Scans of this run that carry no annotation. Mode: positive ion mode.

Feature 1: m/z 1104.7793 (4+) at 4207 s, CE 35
mz | Intensity
1022.7900 | 7
1033.2678 | 11
1033.9512 | 8
1058.2854 | 4
1070.5208 | 100
1073.0398 | 3
1084.6451 | 6
1118.2490 | 6
1156.0137 | 21
1156.7505 | 9
1205.2720 | 6
1206.1465 | 11
1234.8196 | 26
1295.6599 | 6
1328.3899 | 26
1352.4760 | 5
1353.4259 | 3
1371.5557 | 7
1377.5891 | 69
1384.4969 | 3
1400.6333 | 3
1409.0359 | 13
1409.8424 | 7
1410.6099 | 4
1420.8580 | 4
1426.7515 | 9
1427.5284 | 7
1734.3757 | 5

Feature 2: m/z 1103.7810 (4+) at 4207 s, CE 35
mz | Intensity
691.3027 | 16
755.1880 | 18
798.7469 | 16
941.2507 | 20
955.2129 | 17
1021.4336 | 26
1033.1035 | 19
1033.7498 | 29
1065.4408 | 69
1068.9131 | 40
1069.7252 | 90
1070.4019 | 20
1071.1377 | 24
1117.5294 | 35
1155.0718 | 98
1204.6091 | 97
1234.0732 | 39
1234.7032 | 18
1295.1752 | 29
1305.3723 | 17
1314.3011 | 15
1327.4633 | 61
1370.7113 | 31
1376.4543 | 100
1408.4208 | 42
1425.6566 | 34
1588.6261 | 16
1676.3939 | 15

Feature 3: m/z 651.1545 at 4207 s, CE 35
mz | Intensity
235.0968 | 2
271.0733 | 100
272.0949 | 88
403.3029 | 4
433.0966 | 2
434.2003 | 5
475.1570 | 3
476.1688 | 4
484.3090 | 2
502.0847 | 3
519.1000 | 31
520.1404 | 85
521.5091 | 3
564.9959 | 2
566.1784 | 5
605.8488 | 3
608.2618 | 2
633.9733 | 4

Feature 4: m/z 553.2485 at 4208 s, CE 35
mz | Intensity
181.0247 | 2
405.1899 | 100
422.4371 | 2
423.1943 | 8
477.3077 | 8

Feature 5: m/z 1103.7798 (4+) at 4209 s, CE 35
mz | Intensity
941.4199 | 10
973.1650 | 11
995.7183 | 8
1021.1191 | 8
1032.7137 | 17
1039.6365 | 9
1069.7239 | 100
1070.5413 | 15
1083.8750 | 15
1154.7922 | 24
1155.4784 | 18
1204.2800 | 16
1228.0760 | 15
1234.0352 | 22
1234.6785 | 8
1294.8534 | 14
1327.5002 | 62
1351.1198 | 9
1367.2517 | 10
1376.3810 | 31
1376.9846 | 19
1408.9113 | 19
1409.9620 | 7
1425.8702 | 21
1647.8934 | 12
1732.1271 | 9
1792.3372 | 8
1946.8834 | 7

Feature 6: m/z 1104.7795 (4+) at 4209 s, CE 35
mz | Intensity
711.1387 | 7
947.3754 | 7
989.6754 | 6
1026.9097 | 7
1033.5581 | 30
1070.5112 | 94
1071.2375 | 15
1071.8458 | 6
1084.7537 | 20
1118.1737 | 41
1155.9838 | 43
1205.6570 | 56
1235.0090 | 69
1238.2186 | 7
1239.1775 | 8
1267.3602 | 7
1328.4279 | 53
1352.9287 | 6
1371.4535 | 9
1377.7023 | 100
1378.5883 | 6
1408.6912 | 11
1409.7040 | 31
1410.3285 | 12
1421.1913 | 12
1426.9139 | 30
1483.9266 | 9
1626.6708 | 12

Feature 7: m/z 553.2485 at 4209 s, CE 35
mz | Intensity
405.2331 | 100
406.2437 | 41
423.1551 | 13
424.1612 | 3
477.1558 | 8
478.2206 | 4
535.2144 | 2

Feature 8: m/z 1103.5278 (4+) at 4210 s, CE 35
mz | Intensity
763.3801 | 6
811.3298 | 9
819.2935 | 5
941.1224 | 7
955.3779 | 6
973.4937 | 5
1032.4342 | 32
1069.5123 | 100
1116.9814 | 9
1118.4880 | 10
1154.9994 | 21
1207.5568 | 5
1234.1597 | 6
1294.9572 | 8
1327.1481 | 31
1361.3119 | 21
1376.1198 | 41
1376.9706 | 10
1390.0455 | 5
1407.5931 | 6
1425.5634 | 6
1426.2583 | 13
1431.6190 | 12
1471.9401 | 5
1531.4547 | 10
1560.6016 | 10
1572.6152 | 9
1674.4373 | 11

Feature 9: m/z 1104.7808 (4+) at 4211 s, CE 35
mz | Intensity
665.2239 | 6
939.4547 | 4
976.3695 | 5
1022.7296 | 5
1033.4293 | 9
1061.1031 | 5
1066.9927 | 6
1070.5026 | 100
1071.6831 | 9
1084.6599 | 4
1118.1915 | 12
1156.2338 | 43
1205.2369 | 14
1205.8904 | 6
1234.8284 | 28
1267.3453 | 4
1295.2816 | 5
1328.4011 | 31
1352.7616 | 11
1377.5787 | 67
1378.3558 | 7
1408.9548 | 13
1409.6445 | 18
1426.9540 | 23
1460.6019 | 4
1484.2426 | 4
1590.7738 | 3
1733.8016 | 4

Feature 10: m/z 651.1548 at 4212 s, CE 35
mz | Intensity
271.0159 | 100
272.1471 | 83
373.2964 | 3
403.3865 | 3
404.3789 | 2
433.0412 | 5
434.0675 | 3
446.1901 | 3
476.1462 | 5
519.1169 | 31
520.2047 | 91
521.1953 | 3
565.5243 | 3
566.1463 | 9
633.3472 | 3
634.1223 | 4

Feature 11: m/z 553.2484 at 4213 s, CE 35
mz | Intensity
405.2391 | 100
406.2381 | 25
423.1541 | 12
424.1318 | 2
477.2023 | 7
478.2489 | 3

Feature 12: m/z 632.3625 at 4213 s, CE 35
mz | Intensity
417.4409 | 16
435.2105 | 100
579.2081 | 94
596.5809 | 4
597.1953 | 5
614.2021 | 4

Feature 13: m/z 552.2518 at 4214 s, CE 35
mz | Intensity
180.0486 | 2
310.1703 | 3
404.2311 | 100
405.2444 | 47
422.0242 | 10
423.0915 | 4
476.2131 | 9
477.2791 | 5
534.3411 | 2

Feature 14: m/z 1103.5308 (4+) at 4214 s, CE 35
mz | Intensity
488.9720 | 17
811.0531 | 19
811.8762 | 14
817.6234 | 20
874.0557 | 22
941.2792 | 24
1012.7671 | 20
1028.0553 | 19
1032.6705 | 45
1065.2692 | 64
1067.4438 | 20
1069.5223 | 49
1085.4115 | 36
1117.0470 | 58
1154.7175 | 15
1205.1021 | 67
1234.3015 | 25
1330.5848 | 26
1348.6899 | 36
1376.5835 | 100
1408.5485 | 21
1416.5576 | 14
1419.4086 | 20
1425.8162 | 30
1426.7340 | 68
1443.7264 | 14
1626.2780 | 22
1806.3761 | 16

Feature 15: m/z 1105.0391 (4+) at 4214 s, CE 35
mz | Intensity
795.6929 | 8
812.5125 | 7
948.3617 | 5
1033.7585 | 23
1070.7177 | 100
1071.5706 | 11
1072.3132 | 9
1085.2913 | 7
1118.1962 | 29
1118.9713 | 11
1155.3512 | 5
1156.5558 | 50
1206.0065 | 12
1206.6721 | 6
1234.7808 | 14
1235.5017 | 11
1328.3698 | 16
1329.0565 | 18
1352.7838 | 5
1353.5977 | 13
1372.3850 | 12
1377.6454 | 60
1378.4591 | 33
1409.7863 | 19
1410.6797 | 11
1427.1334 | 32
1428.0514 | 12
1808.2590 | 6

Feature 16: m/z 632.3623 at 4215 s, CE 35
mz | Intensity
417.3415 | 20
435.2228 | 100
543.5970 | 3
561.4102 | 5
579.3467 | 95
596.9448 | 10
614.6542 | 3

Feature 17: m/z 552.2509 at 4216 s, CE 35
mz | Intensity
404.2249 | 100
405.2211 | 50
422.0335 | 9
423.0857 | 5
476.1797 | 8
477.2867 | 5
534.2646 | 3

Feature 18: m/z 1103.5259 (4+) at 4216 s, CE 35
mz | Intensity
941.0262 | 8
959.2078 | 17
989.9517 | 10
1062.6498 | 7
1069.3954 | 100
1070.7477 | 29
1085.4417 | 13
1117.3376 | 16
1151.1454 | 13
1155.7123 | 14
1212.2866 | 15
1233.3792 | 10
1234.6392 | 10
1242.0187 | 18
1293.6599 | 11
1294.3513 | 8
1327.1510 | 11
1351.1454 | 12
1365.3961 | 15
1376.4504 | 36
1389.8143 | 11
1398.9290 | 8
1419.9818 | 26
1424.2385 | 7
1426.0109 | 11
1432.5846 | 9
1616.1296 | 7
1753.4230 | 19

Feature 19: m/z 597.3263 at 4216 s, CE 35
mz | Intensity
191.1201 | 13
270.9191 | 8
282.3099 | 9
335.3210 | 12
337.3455 | 22
365.3360 | 9
369.3070 | 11
375.0280 | 13
376.8743 | 11
381.1688 | 11
385.2556 | 19
409.4055 | 13
423.4300 | 8
425.0240 | 34
433.0510 | 34
463.1168 | 21
467.2928 | 10
476.1378 | 9
499.0114 | 22
509.4260 | 21
511.0455 | 27
523.2056 | 10
525.4532 | 21
537.4576 | 16
539.5165 | 18
550.0158 | 10
553.1780 | 31
579.2857 | 100

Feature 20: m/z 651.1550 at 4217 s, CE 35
mz | Intensity
271.0191 | 100
403.1548 | 3
433.0634 | 6
475.2170 | 4
519.1959 | 60
565.0372 | 5
633.2376 | 2

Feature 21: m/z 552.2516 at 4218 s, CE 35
mz | Intensity
179.9890 | 2
403.3040 | 3
404.2420 | 100
405.2469 | 43
422.0832 | 11
423.0833 | 4
476.2450 | 9
477.1363 | 4
534.1781 | 4

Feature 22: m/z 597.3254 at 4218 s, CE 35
mz | Intensity
265.1277 | 11
295.1282 | 7
322.9261 | 11
363.0858 | 11
366.9759 | 10
381.1573 | 19
383.0788 | 10
409.2302 | 8
421.1462 | 11
427.2189 | 7
431.3416 | 8
433.0624 | 35
465.3189 | 10
467.1313 | 6
483.7166 | 6
509.4760 | 6
511.0963 | 9
523.4008 | 17
541.5192 | 6
545.0586 | 7
551.1649 | 16
553.0947 | 31
554.0969 | 7
555.9044 | 8
565.8242 | 13
579.2615 | 100
582.1514 | 11
587.9830 | 7

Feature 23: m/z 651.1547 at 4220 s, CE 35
mz | Intensity
271.0573 | 100
403.1270 | 2
433.1067 | 5
475.1565 | 3
519.1691 | 66
565.1127 | 5

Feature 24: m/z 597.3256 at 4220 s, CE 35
mz | Intensity
279.1909 | 12
283.1864 | 20
286.9202 | 13
302.0544 | 25
307.1914 | 13
309.9768 | 10
351.2951 | 19
363.0634 | 12
385.3380 | 11
397.4543 | 19
432.9467 | 36
449.0180 | 22
465.1326 | 22
502.0551 | 11
509.6841 | 23
521.3390 | 11
523.3806 | 16
536.6105 | 13
537.6564 | 19
539.5189 | 29
551.0677 | 30
553.0971 | 46
561.4606 | 17
567.4639 | 29
578.2603 | 10
579.1680 | 100
579.9743 | 25
588.1118 | 19

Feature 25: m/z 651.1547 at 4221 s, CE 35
mz | Intensity
271.0483 | 100
272.0964 | 81
313.2383 | 3
433.1478 | 2
434.1703 | 5
502.0589 | 3
519.0175 | 30
520.1193 | 97
521.3283 | 3
566.0965 | 6

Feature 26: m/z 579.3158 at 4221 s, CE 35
mz | Intensity
239.2214 | 15
241.2892 | 11
267.1245 | 45
269.1470 | 11
275.1484 | 14
285.0692 | 9
293.1993 | 10
303.2733 | 10
309.2242 | 10
311.1978 | 38
321.3639 | 16
339.3232 | 24
349.2619 | 17
363.3027 | 14
367.2556 | 58
379.3523 | 9
395.1702 | 36
417.4361 | 13
435.3229 | 42
451.3093 | 15
487.1407 | 9
501.3265 | 20
505.1686 | 20
525.5344 | 12
531.4715 | 9
533.2778 | 21
543.2971 | 22
561.3676 | 100

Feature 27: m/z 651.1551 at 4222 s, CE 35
mz | Intensity
271.0277 | 100
403.1357 | 3
433.1289 | 7
475.1170 | 3
519.1451 | 63
565.0031 | 6

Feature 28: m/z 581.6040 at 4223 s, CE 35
mz | Intensity
207.1883 | 39
211.0132 | 20
276.2668 | 24
280.0140 | 25
287.2191 | 41
323.2133 | 41
334.0948 | 21
339.1725 | 38
341.1578 | 32
368.2552 | 24
421.4595 | 31
452.3029 | 39
478.1190 | 20
480.1878 | 35
489.3490 | 21
507.2177 | 52
514.3004 | 31
521.3030 | 39
522.5278 | 50
527.2292 | 20
537.7343 | 55
539.6730 | 22
544.1544 | 22
545.6311 | 82
546.5742 | 52
554.2625 | 21
563.1069 | 100
564.4092 | 76

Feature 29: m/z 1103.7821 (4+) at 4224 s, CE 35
mz | Intensity
812.3359 | 9
893.0487 | 9
905.5256 | 8
923.2333 | 9
924.6055 | 7
941.5669 | 19
947.4979 | 7
1021.4484 | 7
1026.0144 | 23
1033.3201 | 8
1054.9141 | 7
1070.0576 | 100
1071.2833 | 33
1118.0161 | 29
1155.7417 | 15
1156.3552 | 9
1204.1392 | 8
1205.0391 | 15
1327.6730 | 10
1328.3268 | 15
1350.6116 | 7
1364.2095 | 9
1376.8711 | 19
1377.5001 | 33
1409.4857 | 39
1426.4500 | 20
1589.8743 | 17
1626.0634 | 12

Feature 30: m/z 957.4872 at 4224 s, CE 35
mz | Intensity
673.3963 | 5
705.5013 | 12
759.4975 | 2
777.4242 | 6
795.3375 | 100
819.3280 | 3
903.4594 | 3
921.3945 | 6

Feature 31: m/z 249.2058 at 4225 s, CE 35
mz | Intensity
100.8661 | 6
115.0661 | 24
116.8824 | 11
173.0169 | 100
174.8744 | 10
190.9946 | 2
193.0920 | 2
203.1145 | 4
207.2027 | 3
221.1181 | 4
231.0162 | 30

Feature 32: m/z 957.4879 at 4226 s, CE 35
mz | Intensity
673.3558 | 8
705.4160 | 12
777.3339 | 9
794.8253 | 7
795.4319 | 100
819.4021 | 5
837.3913 | 3
885.4215 | 2
903.2927 | 5
921.3976 | 6
939.3705 | 2

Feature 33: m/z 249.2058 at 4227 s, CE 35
mz | Intensity
101.0117 | 4
115.0555 | 26
116.9588 | 10
172.9446 | 100
174.9794 | 7
177.0023 | 2
189.1269 | 3
191.1631 | 4
193.0301 | 4
203.0178 | 2
207.2271 | 2
221.0909 | 4
231.0267 | 23

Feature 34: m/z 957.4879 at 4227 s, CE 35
mz | Intensity
672.9099 | 2
674.2738 | 7
705.3514 | 2
706.4483 | 13
778.3013 | 7
795.5342 | 21
796.4401 | 100
820.4467 | 3
904.4578 | 5
922.4787 | 8
940.2741 | 4

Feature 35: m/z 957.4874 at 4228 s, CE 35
mz | Intensity
673.3432 | 6
705.3115 | 11
777.3400 | 7
794.7955 | 7
795.4422 | 100
837.4458 | 2
903.4022 | 5
921.5004 | 5
939.2786 | 2

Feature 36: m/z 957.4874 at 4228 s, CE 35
mz | Intensity
674.4554 | 6
705.3766 | 2
706.4360 | 8
777.8255 | 2
778.4327 | 6
795.3065 | 15
796.3578 | 100
820.4954 | 5
904.4128 | 6
922.4100 | 8
940.3992 | 4

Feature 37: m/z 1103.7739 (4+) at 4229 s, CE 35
mz | Intensity
665.3574 | 15
695.2703 | 9
779.4453 | 9
811.6460 | 17
866.8334 | 13
941.3384 | 33
946.0907 | 10
1065.8198 | 15
1069.8164 | 100
1070.8889 | 28
1085.1140 | 9
1117.1335 | 30
1155.4430 | 66
1156.2058 | 14
1205.0486 | 76
1218.8960 | 17
1229.3945 | 17
1234.4572 | 24
1361.5397 | 9
1377.1624 | 24
1386.1150 | 8
1408.9581 | 34
1410.0540 | 13
1426.3260 | 18
1625.7267 | 9
1732.9581 | 17
1909.8279 | 11
1911.2958 | 10

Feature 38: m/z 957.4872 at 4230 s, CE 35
mz | Intensity
673.7111 | 3
674.4085 | 7
705.4843 | 3
706.4009 | 7
778.4962 | 6
795.4825 | 21
796.3716 | 100
820.5129 | 3
838.3610 | 2
886.4470 | 3
904.4162 | 5
922.4028 | 5
940.3579 | 3

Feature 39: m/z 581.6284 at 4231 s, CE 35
mz | Intensity
269.2317 | 28
287.2476 | 39
293.1220 | 16
296.1559 | 29
341.1562 | 24
353.1630 | 28
369.2552 | 27
373.0996 | 16
381.2816 | 33
386.4263 | 20
409.3637 | 29
415.4288 | 19
417.2316 | 60
423.3051 | 18
425.2546 | 21
435.0482 | 17
447.2782 | 24
517.2029 | 39
521.4267 | 24
523.0599 | 34
524.4979 | 29
535.8633 | 29
538.2553 | 16
545.2143 | 71
546.0259 | 94
563.3928 | 100
564.1965 | 28
569.3101 | 25

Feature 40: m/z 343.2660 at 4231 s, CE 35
mz | Intensity
282.3254 | 5
307.2636 | 5
325.2054 | 100

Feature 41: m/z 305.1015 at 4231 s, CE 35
mz | Intensity
202.9980 | 100
287.1436 | 3

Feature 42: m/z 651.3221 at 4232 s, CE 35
mz | Intensity
271.1436 | 100
341.1405 | 3
373.2736 | 9
403.3110 | 3
433.0819 | 5
475.0300 | 2
519.1778 | 65
521.1603 | 17
565.0714 | 5

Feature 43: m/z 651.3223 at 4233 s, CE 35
mz | Intensity
271.0609 | 100
373.1663 | 10
403.2628 | 3
417.1501 | 3
433.1396 | 5
475.1040 | 3
519.0465 | 60
521.3238 | 17
565.0197 | 6
633.0698 | 2

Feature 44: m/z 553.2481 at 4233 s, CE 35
mz | Intensity
181.0343 | 2
405.1949 | 100
423.1873 | 8
477.2054 | 7
534.8752 | 6
535.5412 | 3

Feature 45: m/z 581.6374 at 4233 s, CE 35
mz | Intensity
268.0006 | 9
287.1746 | 9
311.2408 | 11
330.3253 | 17
337.1831 | 9
339.0646 | 11
354.3928 | 8
367.4090 | 8
373.1344 | 12
375.2628 | 10
391.3644 | 11
394.2043 | 13
414.9409 | 14
417.1915 | 35
421.1702 | 10
437.2012 | 9
495.8840 | 12
512.4064 | 9
521.4020 | 30
535.4235 | 9
538.0347 | 21
545.1071 | 25
546.0145 | 100
549.2086 | 8
563.2209 | 96
564.1835 | 36
567.0452 | 9
572.4001 | 7

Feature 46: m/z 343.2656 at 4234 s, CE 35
mz | Intensity
282.3357 | 4
307.3200 | 5
314.3501 | 14
325.2770 | 100

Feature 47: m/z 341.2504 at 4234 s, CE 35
mz | Intensity
108.9674 | 7
121.0172 | 4
133.0642 | 2
135.0153 | 4
147.0358 | 2
161.0250 | 4
191.1873 | 3
203.1018 | 2
217.0920 | 3
233.1353 | 2
234.9799 | 2
245.1993 | 2
247.2255 | 5
281.2034 | 2
283.0671 | 13
298.8303 | 4
313.3737 | 3
323.2132 | 100

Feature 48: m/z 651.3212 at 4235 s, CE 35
mz | Intensity
223.1468 | 3
271.0790 | 100
329.1362 | 2
341.2109 | 3
373.2364 | 14
403.2002 | 3
417.1346 | 4
433.0715 | 4
503.3019 | 3
519.0502 | 62
521.2056 | 19
565.1055 | 5
575.2675 | 3
633.3002 | 3

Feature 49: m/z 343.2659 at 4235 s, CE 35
mz | Intensity
282.3061 | 3
307.2943 | 5
315.2900 | 4
325.2323 | 100

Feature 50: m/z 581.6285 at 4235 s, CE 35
mz | Intensity
168.9323 | 16
293.1918 | 17
295.1248 | 26
337.2374 | 17
351.2223 | 21
365.3241 | 21
407.3307 | 15
417.3396 | 20
433.1602 | 16
435.1648 | 24
479.3308 | 22
493.2822 | 21
495.4656 | 59
506.3831 | 18
507.1659 | 27
508.2424 | 16
521.3252 | 100
523.1845 | 32
529.3929 | 18
535.3395 | 38
537.0909 | 81
545.2259 | 87
546.0814 | 89
548.5855 | 15
551.6508 | 18
562.8876 | 21
563.5565 | 74
564.3121 | 47

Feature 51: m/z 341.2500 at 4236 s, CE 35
mz | Intensity
108.9495 | 6
121.0994 | 2
135.0926 | 2
149.1775 | 3
161.1868 | 3
191.0504 | 2
217.1457 | 2
231.1850 | 3
245.2993 | 3
247.2429 | 3
271.2162 | 3
283.1365 | 13
295.2147 | 2
296.9107 | 3
299.2085 | 3
305.2609 | 5
313.1535 | 2
323.2289 | 100

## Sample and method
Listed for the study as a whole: Petroselinum crispum, blank sample
Instrument: LTQ-FT (Thermo Fisher Scientific)
Sample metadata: organism: Petroselinum crispum; cultivar: Paramount; tissue: shoot; treatment: greenhouse grown, 15N labeled
Data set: LC-MS analysis of parsley
Repository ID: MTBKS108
